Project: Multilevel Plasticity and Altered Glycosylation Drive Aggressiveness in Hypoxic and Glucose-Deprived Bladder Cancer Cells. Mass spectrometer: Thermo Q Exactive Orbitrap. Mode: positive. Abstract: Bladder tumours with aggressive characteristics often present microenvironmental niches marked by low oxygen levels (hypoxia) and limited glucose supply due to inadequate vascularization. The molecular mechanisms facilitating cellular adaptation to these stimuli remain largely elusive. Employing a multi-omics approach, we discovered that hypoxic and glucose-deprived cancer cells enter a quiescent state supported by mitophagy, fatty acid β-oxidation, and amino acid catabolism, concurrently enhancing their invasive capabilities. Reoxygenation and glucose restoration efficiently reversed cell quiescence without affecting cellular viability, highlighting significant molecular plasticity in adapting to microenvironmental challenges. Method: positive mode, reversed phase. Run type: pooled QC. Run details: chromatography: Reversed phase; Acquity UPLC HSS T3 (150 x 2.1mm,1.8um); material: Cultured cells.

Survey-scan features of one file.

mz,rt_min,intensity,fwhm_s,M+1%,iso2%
180.027,4.56,1.1e5,99,-,-
190.123,4.56,1.0e5,140,-,-
193.159,4.56,8.0e4,26,-,-
179.986,4.56,7.6e4,33,-,-
110.105,4.56,6.7e4,9,-,-
126.990,4.58,3.5e5,381,-,-
224.012,4.58,1.7e5,212,-,-
166.991,4.58,1.1e5,260,-,-
138.063,4.58,1.0e5,43,-,-
167.982,4.58,9.6e4,196,-,-
123.055,4.58,7.3e4,29,-,-
169.122,4.60,3.7e5,23,-,-
277.128,4.60,3.2e5,7,-,-
214.180,4.60,1.9e5,14,-,-
236.162,4.60,1.4e5,11,-,-
113.970,4.60,9.3e4,18,-,-
179.143,4.60,9.0e4,22,-,-
217.047,4.60,8.9e4,11,-,-
299.110,4.63,1.5e5,7,-,-
168.124,4.63,1.2e5,159,-,-
170.154,4.63,9.8e4,42,-,-
203.091,4.63,9.1e4,5,-,-
154.123,4.63,7.4e4,19,-,-
146.039,4.63,7.2e4,19,-,-
309.948,4.63,7.0e4,22,-,-
288.906,4.63,6.7e4,12,-,-
136.026,4.65,2.4e5,127,-,-
89.060,4.65,9.4e4,27,-,-
153.998,4.65,8.0e4,58,-,-
98.539,4.65,7.9e4,77,-,-
129.054,4.65,6.6e4,14,-,-
136.064,4.67,2.4e5,22,-,-
137.000,4.67,9.2e4,157,-,-
247.206,4.67,7.9e4,10,-,-
129.110,4.69,1.3e5,486,-,-
318.886,4.69,1.1e5,200,-,-
111.010,4.69,8.6e4,43,-,-
302.914,4.69,8.5e4,43,-,-
145.985,4.69,6.4e4,11,-,-
113.968,4.71,1.5e5,43,-,-
512.475,4.71,1.1e5,18,-,-
181.159,4.71,8.2e4,16,-,-
162.099,4.71,7.3e4,11,-,-
182.994,4.71,6.4e4,10,-,-
251.125,4.73,1.6e5,16,-,-
183.012,4.73,8.4e4,11,-,-
117.091,4.73,6.4e4,9,-,-
117.006,4.75,9.5e4,35,-,-
189.110,4.75,8.2e4,12,-,-
83.086,4.75,7.7e4,12,-,-
143.045,4.75,7.1e4,5,-,-
140.002,4.77,2.6e5,409,-,-
154.940,4.77,1.6e5,15,-,-
213.983,4.77,8.0e4,58,-,-
140.488,4.79,9.7e4,43,-,-
205.017,4.79,8.0e4,23,-,-
401.874,4.81,8.2e4,84,-,-
301.285,4.83,2.0e5,7,-,-
74.531,4.83,9.7e4,56,-,-
105.034,4.83,8.8e4,21,-,-
233.967,4.83,8.4e4,41,-,-
206.118,4.85,7.5e4,12,-,-
134.097,4.85,7.4e4,12,-,-
249.939,4.87,9.0e4,111,-,-
237.185,4.87,7.9e4,10,-,-
98.487,4.87,7.6e4,41,-,-
445.120,4.87,7.0e4,11,-,-
143.045,4.87,6.4e4,19,-,-
136.038,4.89,1.3e5,17,-,-
296.971,4.89,1.1e5,56,-,-
113.977,4.89,9.2e4,15,-,-
406.352,4.89,9.2e4,5,-,-
108.045,4.89,8.7e4,358,-,-
155.010,4.89,8.3e4,16,-,-
261.888,4.89,8.2e4,9,-,-
90.075,4.89,7.2e4,27,-,-
127.047,4.89,7.0e4,12,-,-
286.892,4.91,3.9e5,222,-,-
290.269,4.91,2.4e5,7,-,-
223.988,4.91,1.5e5,290,-,-
261.110,4.91,1.4e5,9,-,-
156.011,4.91,1.2e5,288,-,-
329.933,4.91,1.2e5,162,-,-
113.932,4.93,1.9e5,45,-,-
326.920,4.93,1.4e5,175,-,-
109.990,4.93,1.4e5,207,-,-
105.493,4.93,1.2e5,298,-,-
186.222,4.93,1.1e5,11,-,-
146.961,4.93,7.4e4,16,-,-
150.951,4.93,7.2e4,12,-,-
125.096,4.95,3.8e5,458,-,-
217.038,4.95,2.8e5,368,-,-
135.979,4.95,2.6e5,9,-,-
199.180,4.95,2.3e5,10,-,-
148.475,4.95,1.1e5,9,-,-
215.125,4.95,1.0e5,52,-,-
113.951,4.95,9.1e4,7,-,-
195.174,4.95,7.0e4,21,-,-
113.969,4.97,1.7e5,73,-,-
136.029,4.97,1.2e5,78,-,-
103.032,4.97,9.2e4,28,-,-
109.011,4.97,8.9e4,43,-,-
128.971,4.97,8.5e4,22,-,-
83.086,4.97,8.0e4,65,-,-
125.991,4.97,7.1e4,12,-,-
317.115,5.00,3.7e5,185,-,-
267.079,5.00,1.8e5,7,-,-
177.091,5.00,1.1e5,260,-,-
136.065,5.02,2.5e5,28,-,-
285.167,5.02,1.5e5,110,-,-
167.143,5.02,1.1e5,424,-,-
166.023,5.02,9.1e4,55,-,-
183.051,5.02,8.9e4,109,-,-
289.927,5.02,8.7e4,41,-,-
181.028,5.04,2.2e5,100,-,-
110.027,5.04,1.7e5,7,-,-
272.920,5.04,1.2e5,176,-,-
112.007,5.04,8.6e4,42,-,-
134.097,5.04,7.6e4,24,-,-
113.971,5.06,3.2e5,10,-,-
154.978,5.06,2.7e5,10,-,-
136.016,5.06,2.5e5,28,-,-
195.994,5.06,1.9e5,269,-,-
113.997,5.06,1.7e5,93,-,-
155.042,5.06,1.7e5,81,-,-
154.983,5.06,1.5e5,79,-,-
113.960,5.06,1.4e5,38,-,-
153.011,5.06,1.3e5,245,-,-
183.000,5.06,1.3e5,9,-,-
185.154,5.06,1.2e5,356,-,-
114.098,5.06,9.8e4,11,-,-
98.518,5.06,9.8e4,5,-,-
149.034,5.06,9.1e4,7,-,-
318.118,5.06,8.7e4,9,-,-
110.017,5.06,7.8e4,25,-,-
167.025,5.06,7.6e4,7,-,-
107.071,5.06,7.1e4,10,-,-
90.009,5.08,3.8e5,27,-,-
136.011,5.08,3.7e5,7,-,-
113.957,5.08,2.5e5,16,-,-
110.014,5.08,1.8e5,12,-,-
154.486,5.08,1.4e5,117,-,-
102.028,5.08,1.3e5,10,-,-
182.971,5.08,1.2e5,11,-,-
125.978,5.08,1.2e5,11,-,-
143.030,5.08,1.0e5,11,-,-
98.507,5.08,9.4e4,10,-,-
114.085,5.08,9.2e4,10,-,-
537.166,5.08,8.2e4,30,-,-
89.503,5.08,8.0e4,10,-,-
117.960,5.08,6.7e4,15,-,-
288.290,5.10,3.4e5,16,-,-
155.001,5.10,2.9e5,12,-,-
170.985,5.10,2.5e5,261,-,-
110.027,5.10,1.9e5,5,-,-
125.995,5.10,1.4e5,7,-,-
244.263,5.10,1.4e5,9,-,-
299.923,5.10,1.4e5,265,-,-
102.040,5.10,1.3e5,9,-,-
89.512,5.10,9.0e4,7,-,-
302.269,5.10,8.8e4,5,-,-
84.086,5.10,8.5e4,6,-,-
182.977,5.10,8.2e4,21,-,-
138.091,5.10,7.4e4,23,-,-
175.112,5.10,6.7e4,15,-,-
136.014,5.12,2.6e5,17,-,-
165.983,5.12,2.5e5,264,-,-
82.066,5.12,2.0e5,399,-,-
113.960,5.12,1.6e5,51,-,-
110.015,5.12,1.1e5,9,-,-
200.083,5.12,1.1e5,129,-,-
99.513,5.12,1.0e5,50,-,-
205.972,5.12,9.9e4,78,-,-
295.968,5.12,8.0e4,16,-,-
159.117,5.12,7.9e4,38,-,-
247.206,5.12,6.6e4,11,-,-
135.979,5.14,2.6e5,45,-,-
158.986,5.14,7.0e4,17,-,-
497.456,5.16,2.8e5,16,-,-
178.991,5.16,1.9e5,276,-,-
512.475,5.16,1.6e5,21,-,-
179.143,5.16,8.5e4,14,-,-
91.055,5.16,7.4e4,15,-,-
302.144,5.18,1.7e5,169,-,-
256.263,5.18,1.3e5,10,-,-
90.092,5.18,1.2e5,200,-,-
157.083,5.18,1.1e5,80,-,-
156.984,5.18,1.0e5,142,-,-
105.034,5.18,8.1e4,14,-,-
237.185,5.20,1.0e5,37,-,-
154.997,5.22,1.8e5,298,-,-
524.230,5.22,1.6e5,6,-,-
119.049,5.22,1.5e5,135,-,-
289.578,5.22,1.5e5,5,-,-
240.100,5.22,1.3e5,6,-,-
110.105,5.22,7.3e4,14,-,-
266.152,5.24,3.2e5,16,-,-
154.996,5.24,2.1e5,120,-,-
184.073,5.24,1.3e5,6,-,-
129.054,5.24,7.1e4,12,-,-
